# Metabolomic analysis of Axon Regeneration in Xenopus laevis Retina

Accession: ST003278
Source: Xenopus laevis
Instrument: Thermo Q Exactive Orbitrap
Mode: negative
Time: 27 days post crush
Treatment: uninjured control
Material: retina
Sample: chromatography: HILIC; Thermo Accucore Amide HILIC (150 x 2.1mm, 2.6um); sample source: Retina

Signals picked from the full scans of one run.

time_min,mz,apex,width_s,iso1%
12.59,214.880,2.0e3,10,-
12.59,159.859,2.0e3,8,-
12.59,250.884,2.0e3,9,-
12.59,210.823,1.9e3,19,-
12.59,142.896,1.8e3,9,-
12.59,126.904,1.8e3,9,-
12.59,116.971,1.8e3,12,-
12.59,150.886,1.8e3,12,-
12.59,340.919,1.8e3,17,-
12.59,263.115,1.6e3,10,-
12.59,142.974,1.6e3,10,-
12.59,257.047,1.6e3,26,-
12.59,246.125,1.4e3,22,-
12.59,124.006,1.3e3,8,-
12.59,203.844,1.2e3,18,-
12.61,166.915,2.0e3,5,-
12.61,789.433,1.9e3,26,-
12.64,189.857,2.4e4,5,-
12.64,166.832,1.3e4,6,-
12.64,286.081,1.1e4,6,-
12.64,182.988,2.7e3,14,-
12.64,179.841,2.4e3,8,-
12.64,128.932,1.9e3,24,-
12.64,159.869,1.9e3,12,-
12.64,115.003,1.5e3,12,-
12.64,164.899,1.3e3,24,-
12.66,193.815,1.4e4,9,-
12.68,789.413,1.6e3,6,-
12.70,187.861,1.3e4,7,-
12.70,82.971,1.1e4,5,-
12.73,87.718,1.4e3,13,-
12.75,87.716,1.6e3,24,-
12.77,189.857,3.0e4,4,-
12.77,193.815,3.0e4,4,-
12.77,255.822,3.0e4,4,-
12.77,180.972,2.1e4,5,-
12.77,166.832,1.9e4,4,-
12.77,219.855,1.7e4,4,-
12.77,221.852,1.3e4,4,-
12.77,163.839,1.3e4,5,-
12.77,248.960,1.1e4,5,-
12.77,257.053,1.0e4,7,-
12.77,136.861,1.0e4,4,-
12.77,174.955,7.0e3,10,-
12.77,182.022,2.4e3,5,-
12.77,445.675,2.2e3,12,-
12.77,162.841,2.0e3,4,-
12.77,284.081,1.9e3,20,-
12.77,154.898,1.9e3,18,-
12.77,121.943,1.9e3,22,-
12.77,87.715,1.6e3,5,-
12.77,159.869,1.3e3,7,-
12.77,156.056,1.3e3,6,-
12.77,220.814,1.3e3,6,-
12.78,102.956,1.4e4,5,-
12.78,128.959,1.2e4,5,-
12.78,92.927,6.6e3,6,-
12.78,219.097,4.7e3,7,-
12.78,94.989,4.3e3,4,-
12.78,94.924,3.8e3,4,-
12.78,259.050,3.0e3,6,-
12.78,96.986,2.8e3,14,-
12.78,87.715,2.1e3,27,-
12.78,218.817,1.4e3,6,-
12.85,146.965,3.6e3,10,-
12.85,231.071,1.8e3,13,-
12.85,116.927,1.5e3,9,-
12.91,92.006,2.5e4,3,-
12.91,94.989,7.9e3,5,-
12.91,92.927,7.5e3,5,-
12.92,82.971,2.6e4,5,-
12.92,193.815,2.2e4,4,-
12.92,93.007,6.9e3,5,-
12.92,130.956,1.7e3,15,-
12.99,158.990,6.7e3,10,-
12.99,126.935,2.8e3,9,-
13.01,84.950,2.7e4,7,-
13.01,158.846,2.6e4,5,-
13.01,128.958,1.1e4,12,-
13.01,180.899,7.5e3,10,-
13.01,192.928,2.2e3,9,-
13.01,87.713,2.1e3,7,-
13.01,220.960,1.7e3,8,-
13.03,248.960,2.2e4,4,-
13.03,170.870,1.8e4,5,-
13.03,119.034,1.7e4,6,-
13.03,190.928,1.4e4,4,-
13.03,204.944,1.2e4,4,-
13.03,172.867,1.2e4,4,-
13.03,262.976,1.1e4,4,-
13.03,194.988,1.1e4,4,-
13.03,159.844,9.1e3,4,-
13.03,316.948,8.3e3,5,-
13.03,135.970,7.6e3,5,-
13.03,330.964,7.5e3,4,-
13.03,129.975,6.5e3,3,-
13.03,170.943,6.3e3,4,-
13.03,194.915,5.3e3,5,-
13.03,186.883,5.1e3,6,-
13.03,188.971,4.8e3,4,-
13.03,238.932,4.7e3,6,-
13.03,140.912,4.4e3,4,-
13.03,191.854,3.9e3,6,-
13.03,196.946,3.6e3,5,-
13.03,118.930,3.4e3,7,-
13.03,179.902,3.1e3,9,-
13.03,206.944,2.8e3,6,-
13.03,384.936,2.7e3,4,-
13.03,222.080,2.7e3,9,-
13.03,141.016,2.3e3,8,-
13.03,87.712,2.0e3,9,-
13.03,203.844,1.6e3,10,-
13.03,256.959,1.4e3,12,-
13.03,215.868,1.3e3,7,-
13.05,259.816,2.8e4,4,-
13.05,258.047,2.8e4,5,-
13.05,439.684,2.7e4,4,-
13.05,441.681,2.6e4,4,-
13.05,163.839,2.1e4,4,-
13.05,136.861,1.8e4,4,-
13.05,223.849,1.6e4,4,-
13.05,155.873,1.4e4,6,-
13.05,443.678,1.4e4,4,-
13.05,209.833,1.3e4,5,-
13.05,437.687,1.2e4,4,-
13.05,286.081,1.2e4,6,-
13.05,123.901,1.2e4,4,-
13.05,381.160,1.1e4,5,26
13.05,119.946,1.0e4,4,-
13.05,174.955,9.8e3,6,-
13.05,186.103,9.6e3,5,-
13.05,214.135,8.6e3,5,-
13.05,469.713,8.3e3,4,-
13.05,228.994,7.2e3,7,-
13.05,203.799,7.0e3,5,-
13.05,157.872,6.4e3,4,-
13.05,200.119,6.4e3,6,-
13.05,189.931,6.1e3,7,-
13.05,467.716,5.9e3,4,-
13.05,142.909,5.7e3,4,-
13.05,177.844,5.6e3,4,-
13.05,169.873,5.3e3,8,-
13.05,179.841,5.1e3,5,-
13.05,258.819,5.0e3,4,-
13.05,125.899,4.9e3,4,-
13.05,253.827,4.9e3,4,-
13.05,445.675,4.9e3,4,-
13.05,471.710,4.4e3,7,-
13.05,256.822,4.4e3,5,-
13.05,236.096,4.3e3,5,-
13.05,173.084,4.3e3,8,-
13.05,421.227,4.1e3,5,-
13.05,146.965,3.9e3,4,-
13.05,344.979,3.7e3,4,-
13.05,264.935,3.7e3,8,-
13.05,418.606,3.6e3,7,-
13.05,261.813,3.4e3,4,-
13.05,152.883,3.4e3,6,-
13.05,218.817,3.3e3,5,-
13.05,105.959,3.0e3,6,-
13.05,125.898,2.8e3,5,-
13.05,220.814,2.7e3,6,-
13.05,196.912,2.7e3,4,-
13.05,116.003,2.6e3,12,-
13.05,161.849,2.6e3,4,-
13.05,182.022,2.4e3,7,-
13.05,142.896,2.3e3,7,-
13.10,87.711,1.4e3,20,-
13.12,82.953,3.1e4,8,-
13.13,789.372,1.5e3,10,-
13.19,257.819,3.0e4,5,-
13.19,134.865,2.7e4,5,-
13.19,136.862,1.5e4,7,-
13.19,180.972,1.4e4,4,-
13.19,127.000,1.2e4,4,-
13.19,441.681,1.0e4,4,-
13.19,136.861,6.0e3,7,-
13.19,138.859,3.4e3,5,-
13.19,467.716,3.0e3,4,-
13.19,125.899,1.8e3,4,-
13.19,789.387,1.6e3,14,-
13.27,789.437,1.4e3,6,-
13.31,84.950,2.3e4,5,-
13.31,92.006,1.6e4,6,-
13.31,219.855,1.5e4,7,-
13.31,221.852,1.5e4,7,-
13.31,119.034,1.4e4,5,-
13.31,92.927,9.1e3,7,-
13.31,128.959,8.7e3,7,-
13.31,187.860,8.3e3,7,-
13.31,93.007,6.3e3,6,-
13.31,94.924,5.3e3,7,-
13.31,204.944,2.3e3,5,-
13.31,87.713,2.2e3,5,-
13.32,416.609,1.9e3,4,-
13.32,186.883,1.8e3,5,-
13.34,262.976,3.2e3,8,-
13.36,136.862,2.2e4,6,-
13.36,180.972,1.4e4,6,-
13.36,127.000,1.0e4,7,-
13.36,136.861,1.0e4,6,-
13.36,439.684,9.5e3,8,-
13.36,248.960,7.5e3,7,-
13.36,381.160,7.3e3,7,-
13.36,129.975,6.3e3,6,-
13.36,155.873,6.0e3,7,-
13.36,148.006,5.3e3,4,-
13.36,119.946,5.3e3,4,-
13.36,163.839,5.1e3,7,-
13.36,194.988,4.9e3,6,-
13.36,146.965,4.5e3,4,-
13.36,469.713,4.3e3,6,-
13.36,138.859,4.1e3,7,-
13.36,180.899,3.8e3,7,-
13.36,157.872,2.4e3,5,-
13.36,167.836,2.2e3,10,-
13.36,118.930,2.1e3,5,-
13.36,179.841,1.9e3,16,-
13.36,87.715,1.8e3,7,-
13.36,121.943,1.7e3,10,-
13.46,259.816,2.8e4,5,-
13.46,127.000,2.6e4,3,-
13.46,119.034,2.6e4,4,-
13.46,158.846,2.4e4,4,-
13.46,128.959,2.2e4,5,-
13.46,209.068,2.0e4,9,-
13.46,248.960,1.9e4,4,-
13.46,196.811,1.9e4,5,19
13.46,136.861,1.8e4,3,-
13.46,381.160,1.7e4,5,-
13.46,443.678,1.6e4,6,-
13.46,223.849,1.6e4,3,-
13.46,123.901,1.6e4,5,-
13.46,187.860,1.2e4,4,-
13.46,155.873,1.2e4,6,-
13.46,159.844,1.2e4,5,-
13.46,200.805,1.2e4,5,-
13.46,209.833,1.1e4,9,-
13.46,186.103,9.8e3,9,-
13.46,148.006,9.8e3,5,-
13.46,200.119,9.7e3,5,-
13.46,421.227,9.3e3,5,-
13.46,214.135,9.2e3,9,-
13.46,140.912,8.8e3,7,-
13.46,330.964,7.8e3,6,-
13.46,142.909,7.4e3,9,-
13.46,107.993,7.1e3,9,-
13.46,116.003,7.0e3,10,-
13.46,211.065,7.0e3,9,-
13.46,138.859,6.9e3,4,-
13.46,182.022,6.3e3,5,-
13.46,256.822,6.2e3,13,-
13.46,258.819,5.9e3,7,-
13.46,125.898,5.8e3,4,-
13.46,471.710,5.7e3,7,-
13.46,177.844,5.7e3,6,-
13.46,116.927,5.7e3,12,-
13.46,196.946,5.5e3,9,-
13.46,190.928,5.2e3,6,-
13.46,118.000,5.0e3,6,-
13.46,253.827,4.5e3,7,-
13.46,280.070,4.4e3,9,-
13.46,250.112,3.8e3,9,-
13.46,325.184,3.8e3,14,-
13.46,108.901,3.5e3,12,-
13.46,236.087,3.4e3,5,-
13.46,278.073,3.4e3,6,-
13.46,199.035,3.3e3,14,-
13.46,344.979,3.2e3,6,-
13.46,256.994,3.0e3,10,-
13.46,88.003,2.8e3,10,-
13.46,231.071,2.8e3,7,-
13.46,156.056,2.4e3,5,-
13.46,96.986,2.3e3,30,-
13.46,789.402,2.2e3,12,-
13.46,409.656,2.1e3,14,-
13.46,127.896,2.1e3,7,-
13.46,87.712,1.8e3,31,-
13.46,211.973,1.7e3,9,-
13.46,265.148,1.4e3,7,-
13.48,92.927,1.6e4,8,-
13.48,94.924,1.1e4,8,-
13.48,93.007,9.8e3,8,-
13.48,162.842,8.0e3,8,-
13.48,180.899,4.3e3,6,-
13.50,166.915,4.4e3,6,-
13.50,126.935,2.3e3,29,-
13.50,168.912,2.1e3,14,-
13.50,136.891,1.7e3,15,-
13.50,169.833,1.6e3,15,-
13.53,164.836,3.2e4,4,-
13.55,82.971,3.2e4,9,-
13.55,439.684,2.9e4,4,-
13.55,158.846,2.9e4,4,-
13.55,248.960,2.6e4,4,-
13.55,127.000,2.6e4,4,-
13.55,161.841,2.5e4,4,-
13.55,102.956,2.5e4,4,-
13.55,136.861,1.8e4,4,-
13.55,166.832,1.5e4,4,-
13.55,163.839,1.5e4,4,-
13.55,437.687,1.4e4,4,-
13.55,129.975,1.2e4,4,-
13.55,119.946,1.1e4,4,-
13.55,262.976,1.1e4,4,-
13.55,469.713,1.0e4,4,-
13.55,170.943,9.4e3,4,-
13.55,189.857,9.3e3,4,-
13.55,316.948,9.1e3,4,-
13.55,125.899,8.8e3,5,-
13.55,467.716,8.4e3,5,-
13.55,445.675,8.1e3,4,-
13.55,170.870,8.1e3,4,-
13.55,180.899,7.3e3,5,-
13.55,330.964,7.0e3,5,-
13.55,172.867,6.4e3,5,-
13.55,150.886,5.8e3,5,-
13.55,253.827,5.5e3,6,-
13.55,146.965,5.5e3,5,-
13.55,238.931,5.5e3,4,-
13.55,179.902,4.8e3,10,-
13.55,236.096,4.7e3,9,-
13.55,173.084,4.7e3,12,-
13.55,411.653,4.5e3,19,-
13.55,264.935,4.5e3,10,-
13.55,152.883,4.5e3,13,-
13.55,169.873,4.3e3,12,-
13.55,194.915,3.9e3,12,-
13.55,415.647,3.8e3,12,-
13.55,174.955,3.7e3,4,-
13.55,150.941,3.6e3,9,-
13.55,171.870,2.9e3,4,-
13.55,223.798,2.8e3,7,-
13.55,186.883,2.8e3,13,-
13.55,265.851,2.6e3,14,-
13.55,110.898,2.6e3,13,-
13.55,298.096,2.0e3,14,-
13.55,68.994,1.9e3,17,-
13.55,238.093,1.9e3,14,-
13.55,128.932,1.8e3,32,-
13.55,320.935,1.6e3,10,-
13.55,120.927,1.6e3,13,-
13.55,231.931,1.6e3,13,-
13.55,252.109,1.3e3,13,-
13.57,91.876,1.3e3,14,-
13.59,87.711,1.7e3,6,-
13.60,153.868,3.6e3,14,-
13.64,180.972,2.5e4,5,-
13.64,102.956,1.8e4,5,-
13.64,119.034,1.7e4,6,-
13.64,166.832,6.8e3,6,-
13.64,94.989,5.9e3,7,-
13.64,170.870,5.8e3,7,-
13.64,316.948,4.6e3,6,-
13.64,189.857,4.6e3,6,-
13.64,125.899,4.5e3,6,-
13.64,197.802,2.9e3,7,-
13.64,184.886,2.6e3,4,-
13.64,124.006,2.2e3,5,-
13.64,87.715,1.6e3,15,-
13.64,206.944,1.5e3,5,-
13.67,82.971,3.3e4,6,-
13.67,92.006,2.0e4,7,-
13.67,443.678,1.1e4,7,-
13.67,94.924,1.0e4,6,-
13.67,437.687,9.2e3,12,-
13.67,93.007,8.1e3,6,-
13.67,204.944,2.7e3,5,-
13.67,203.947,2.1e3,12,-
13.67,96.921,2.1e3,6,-
13.67,88.003,2.0e3,4,-
13.67,233.918,1.7e3,8,-
13.67,114.989,1.7e3,20,-
13.67,259.050,1.6e3,10,-
13.69,420.603,2.1e3,8,-
13.69,87.713,1.7e3,22,-
13.73,789.443,1.7e3,17,-
13.76,180.972,3.2e4,4,-
13.76,441.681,2.3e4,4,-
13.76,221.852,2.3e4,4,-
13.76,198.808,2.3e4,4,-
13.76,259.816,2.0e4,4,-
13.76,127.000,1.9e4,4,-
13.76,248.960,1.8e4,4,-
13.76,128.959,1.7e4,4,-
13.76,439.684,1.6e4,4,-
13.76,159.844,1.5e4,4,-
13.76,381.160,1.3e4,4,-
13.76,200.805,1.1e4,4,-
13.76,140.912,1.1e4,4,-
13.76,129.975,1.1e4,4,-
13.76,119.946,1.0e4,4,-
13.76,158.846,1.0e4,3,-
13.76,164.839,1.0e4,4,-
13.76,421.227,1.0e4,4,29
13.76,163.838,9.5e3,4,-
13.76,203.799,9.3e3,4,-
13.76,148.006,9.3e3,5,-
13.76,223.849,8.5e3,4,-
13.76,188.897,8.4e3,5,-
